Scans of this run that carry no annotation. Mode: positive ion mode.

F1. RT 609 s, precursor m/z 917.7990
m/e          Abundance
88.077       37
88.114       248
89.116       24
100.113      52
601.515      23
602.523      27
603.533      76
604.535      152
605.549      484
606.553      1000
613.612      21
616.503      38
618.508      25
900.767      304

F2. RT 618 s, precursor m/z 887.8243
m/e          Abundance
564.506      115
576.508      95
587.501      273
588.506      536
589.517      497
590.521      1000
591.534      210
592.536      407
599.502      336
600.505      625
601.514      203
602.520      421
613.518      70
613.606      68
614.518      204
852.750      98
869.851      591
870.759      624

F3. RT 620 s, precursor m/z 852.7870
m/e          Abundance
184.073      18
241.248      17
550.489      25
551.492      60
552.496      74
553.503      117
554.507      65
555.507      38
576.499      47
577.511      121
578.512      169
579.514      142
580.520      45
581.536      45
606.539      18
801.644      19
817.663      25
852.779      1000

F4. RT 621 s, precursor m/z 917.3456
m/e          Abundance
611.878      229
612.883      1000
613.889      783
614.894      157
914.409      22
917.342      943

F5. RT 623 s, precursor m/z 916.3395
m/e          Abundance
610.873      79
611.878      615
612.885      587
613.892      260
614.896      32
916.338      1000

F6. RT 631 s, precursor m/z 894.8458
m/e          Abundance
59.066       27
88.113       96
325.097      29
551.488      23
552.503      61
577.377      70
577.501      70
578.508      47
603.523      55
621.607      16
623.501      36
623.514      16
807.578      37
829.649      170
834.776      47
847.655      38
859.696      140
894.837      1000

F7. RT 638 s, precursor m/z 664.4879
m/e          Abundance
149.133      24
161.133      27
203.179      21
367.333      28
369.351      1000
377.253      23
496.276      23
551.318      24
552.340      63
608.376      40
608.400      30
629.529      106
647.557      75

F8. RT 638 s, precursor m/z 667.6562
m/e          Abundance
135.117      33
147.117      45
149.132      21
161.132      53
162.135      20
175.148      30
189.164      21
203.179      20
233.226      25
243.210      38
244.214      25
257.226      21
259.242      25
287.273      22
369.350      793
370.354      1000
650.592      22

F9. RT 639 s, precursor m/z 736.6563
m/e          Abundance
70.068       6
88.077       243
88.113       102
116.144      17
179.001      7
184.076      6
431.289      18
683.554      16
701.579      42
719.583      6
736.660      1000

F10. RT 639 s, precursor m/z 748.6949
m/e          Abundance
83.087       21
100.113      470
319.194      15
320.196      10
369.352      13
370.353      16
748.696      1000

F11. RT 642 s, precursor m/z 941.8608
m/e          Abundance
574.486      74
600.503      114
601.515      200
602.525      369
618.556      101
619.568      203
620.568      326
627.534      75
628.538      126
640.534      82
641.548      154
642.551      371
643.562      149
644.568      379
646.584      68
859.765      155
883.771      1000
924.806      254

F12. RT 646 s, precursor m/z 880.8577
m/e          Abundance
551.503      295
577.517      165
578.523      499
579.527      690
580.538      514
581.541      554
605.549      150
606.554      499
607.560      1000
863.795      24

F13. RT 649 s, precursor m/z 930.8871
m/e          Abundance
263.237      24
339.291      23
573.487      37
575.502      73
577.519      33
601.517      654
603.532      346
605.547      281
607.562      89
629.549      447
631.564      1000
633.580      706
657.582      106
659.595      50
895.805      26
912.909      36
913.819      165
927.867      21

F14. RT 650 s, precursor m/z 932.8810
m/e          Abundance
575.503      66
601.514      45
602.520      129
603.531      771
604.539      70
605.543      113
606.553      53
607.559      70
629.553      31
630.552      97
631.561      330
632.567      223
633.577      1000
634.583      151
635.590      377
659.595      72
661.610      26
915.831      97

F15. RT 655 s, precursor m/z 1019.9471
m/e          Abundance
369.352      370
649.577      8
651.605      18
731.668      9
737.694      28
937.811      23
1002.857     11
1019.948     1000

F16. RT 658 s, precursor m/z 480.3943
m/e          Abundance
88.081       22
88.086       25
88.114       867
89.117       262
90.119       43
102.131      29
339.299      70
355.079      27
372.962      96
445.369      55
463.383      67
480.396      1000

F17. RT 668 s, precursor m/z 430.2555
m/e          Abundance
88.076       81
88.113       883
100.114      205
102.129      502
103.131      52
115.077      34
116.141      36
163.114      32
165.091      362
166.094      189
177.091      73
191.109      44
192.114      33
205.113      39
206.121      33
369.937      35
370.341      53
430.260      1000

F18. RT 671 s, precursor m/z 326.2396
m/e          Abundance
59.053       57
88.076       38
88.113       1000
89.114       37
102.128      58
171.113      44
239.146      264
242.153      58
242.186      133
266.153      45
267.147      45
267.171      73
268.162      46
291.149      66
309.153      68
309.223      98
309.240      72
326.243      616

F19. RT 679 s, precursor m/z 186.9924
m/e          Abundance
54.941       44
60.082       33
85.947       48
102.088      38
104.993      1000
105.031      32
110.955      45
113.946      30
113.974      58
127.090      47
127.125      51
127.955      465
145.098      333
145.965      88
169.081      34
169.966      741
170.085      34
186.993      753

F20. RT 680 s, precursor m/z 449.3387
m/e          Abundance
59.063       408
88.114       19
100.111      16
183.121      10
284.986      23
328.947      8
348.200      14
350.198      9
350.346      59
362.232      16
366.176      26
366.207      19
366.224      23
389.169      15
407.181      24
407.236      13
431.172      13
449.338      1000

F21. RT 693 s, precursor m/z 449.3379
m/e          Abundance
59.063       420
84.081       12
88.112       24
102.127      18
127.084      13
306.123      15
350.158      11
350.342      96
362.220      15
366.175      23
366.209      44
368.340      18
389.207      21
404.993      11
414.282      12
431.095      17
432.303      14
449.341      1000

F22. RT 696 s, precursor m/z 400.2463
m/e          Abundance
74.098       39
88.076       87
88.113       1000
100.112      22
271.154      26
339.971      36
341.181      21
382.320      32
383.278      34
400.248      626

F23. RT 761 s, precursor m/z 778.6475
m/e          Abundance
116.144      91
193.017      31
209.011      25
221.047      173
237.041      25
461.292      71
473.327      276
489.317      27
579.536      22
713.567      52
725.614      118
731.580      25
743.620      1000
760.645      33
761.627      113
778.653      895

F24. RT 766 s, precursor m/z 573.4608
m/e          Abundance
59.063       185
88.115       8
261.100      5
261.109      16
455.226      22
513.180      57
513.198      11
513.229      8
573.465      1000

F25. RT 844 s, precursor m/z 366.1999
m/e          Abundance
88.077       20
88.113       558
201.046      104
223.107      51
265.128      24
279.093      1000
282.179      34
324.193      33
331.254      25
366.200      370

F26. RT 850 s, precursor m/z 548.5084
m/e          Abundance
88.114       27
102.127      21
107.049      150
149.059      385
163.111      49
167.070      189
205.122      25
219.176      36
419.351      824
475.413      1000
513.413      21
531.410      26
531.475      170
548.502      979

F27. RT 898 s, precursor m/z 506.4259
m/e          Abundance
88.075       21
88.113       263
100.112      26
102.127      28
116.143      1000
423.237      33
471.215      26
506.420      526

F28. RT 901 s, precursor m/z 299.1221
m/e          Abundance
80.950       51
88.114       144
96.952       129
102.129      76
105.030      55
130.938      705
153.013      51
161.025      41
180.975      88
187.000      839
212.140      122
238.935      112
239.133      42
243.063      333
255.017      64
255.032      42
282.146      73
299.125      1000

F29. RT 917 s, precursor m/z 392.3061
m/e          Abundance
57.072       21
71.087       34
113.133      26
149.023      1000
150.026      504
167.033      128
168.037      72
262.151      22
271.940      26
279.159      40
280.162      80

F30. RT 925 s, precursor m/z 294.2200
m/e          Abundance
88.113       64
100.112      325
102.129      63
113.951      79
131.961      62
161.095      583
174.006      150
203.106      318
210.122      78
211.106      63
221.117      484
234.057      85
235.168      58
238.142      59
252.141      75
252.170      95
277.179      314
294.217      1000

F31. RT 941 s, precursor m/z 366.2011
m/e          Abundance
88.113       521
181.059      22
201.046      92
223.108      43
279.092      1000
282.183      26
283.139      20
324.197      35
331.251      32
366.200      368

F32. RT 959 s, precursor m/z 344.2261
m/e          Abundance
88.113       57
98.985       168
133.086      21
152.061      28
153.069      32
174.992      130
215.025      57
233.035      27
251.000      138
251.048      39
327.008      347
327.077      1000
327.202      135
344.229      163

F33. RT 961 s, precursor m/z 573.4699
m/e          Abundance
59.063       196
261.119      15
513.157      9
513.188      18
513.217      9
573.466      1000

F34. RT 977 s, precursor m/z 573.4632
m/e          Abundance
59.063       222
88.113       7
261.112      9
415.278      18
453.179      17
455.226      14
490.212      10
513.179      28
513.203      10
513.221      7
538.328      8
573.464      1000

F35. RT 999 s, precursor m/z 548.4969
m/e          Abundance
88.113       30
107.050      165
149.060      383
163.111      55
167.069      198
205.122      29
219.176      30
419.352      860
475.414      978
489.246      34
531.478      166
548.503      1000

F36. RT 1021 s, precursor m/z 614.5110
m/e          Abundance
83.086       10
100.112      215
252.985      7
267.000      9
281.014      42
295.030      16
309.049      7
489.061      7
549.322      15
551.305      9
554.187      7
563.344      56
579.371      53
579.537      10
597.385      23
597.458      26
612.547      8
614.515      1000

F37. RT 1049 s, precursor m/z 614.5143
m/e          Abundance
83.087       13
100.113      224
252.981      8
266.997      13
281.013      39
295.029      16
309.048      16
549.326      13
551.297      6
563.344      53
579.375      52
579.538      6
597.386      26
597.459      22
614.516      1000

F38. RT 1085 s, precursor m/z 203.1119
m/e          Abundance
82.999       1000
98.100       36
101.009      843
111.004      114
125.024      141
143.018      372
143.054      800
144.058      140
161.068      91
162.076      69
203.112      613

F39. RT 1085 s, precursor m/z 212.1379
m/e          Abundance
58.067       132
68.054       71
82.060       78
84.080       170
89.055       279
101.115      87
127.087      32
128.045      614
133.079      100
151.096      106
170.089      1000
170.123      225
177.110      115
195.122      778
195.140      241

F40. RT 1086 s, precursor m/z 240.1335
m/e          Abundance
84.081       43
85.041       236
98.977       29
127.086      555
139.082      36
155.114      36
156.056      33
156.083      32
158.010      32
164.079      38
177.055      30
180.978      107
181.092      27
195.121      65
198.089      74
198.126      54
223.113      38
240.134      1000

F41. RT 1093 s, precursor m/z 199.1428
m/e          Abundance
54.989       78
57.937       46
97.992       88
98.976       1000
114.029      45
115.050      74
116.948      94
129.100      38
138.968      82
139.083      49
140.002      211
157.095      301
157.133      45
157.974      409
158.011      479
180.980      139
181.023      39
199.144      844

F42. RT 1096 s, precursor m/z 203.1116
m/e          Abundance
82.999       891
83.999       35
101.009      518
101.951      39
101.973      41
102.091      35
102.967      25
143.018      154
143.055      1000
151.078      48
161.096      55
161.966      33
162.011      64
168.072      41
168.115      50
170.111      42
173.107      23
203.113      258

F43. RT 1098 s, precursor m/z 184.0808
m/e          Abundance
59.064       74
82.999       1000
84.083       149
88.109       32
100.113      111
101.009      493
101.108      232
101.952      58
111.004      55
124.025      602
142.039      31
142.062      52
142.095      44
143.017      71
143.054      491
161.065      66
166.065      49
184.083      312

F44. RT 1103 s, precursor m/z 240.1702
m/e          Abundance
84.080       49
85.041       368
85.079       42
98.974       111
127.086      1000
153.102      62
156.079      49
157.097      43
158.011      122
163.075      70
164.079      60
180.980      221
181.059      62
195.119      92
198.090      169
198.123      119
223.112      70
240.166      442

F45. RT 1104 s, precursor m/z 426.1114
m/e          Abundance
83.088       82
88.114       35
100.113      1000
100.140      35
172.982      82
217.965      42
256.130      32
305.976      62
327.156      44
327.266      44
336.865      186
339.216      30
354.873      30
363.888      23
365.902      58
409.273      41
409.411      61
426.113      556

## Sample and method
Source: Homo sapiens
Method: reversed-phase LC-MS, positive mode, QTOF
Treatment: peak exercise
Clinical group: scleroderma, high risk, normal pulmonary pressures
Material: plasma
Dataset: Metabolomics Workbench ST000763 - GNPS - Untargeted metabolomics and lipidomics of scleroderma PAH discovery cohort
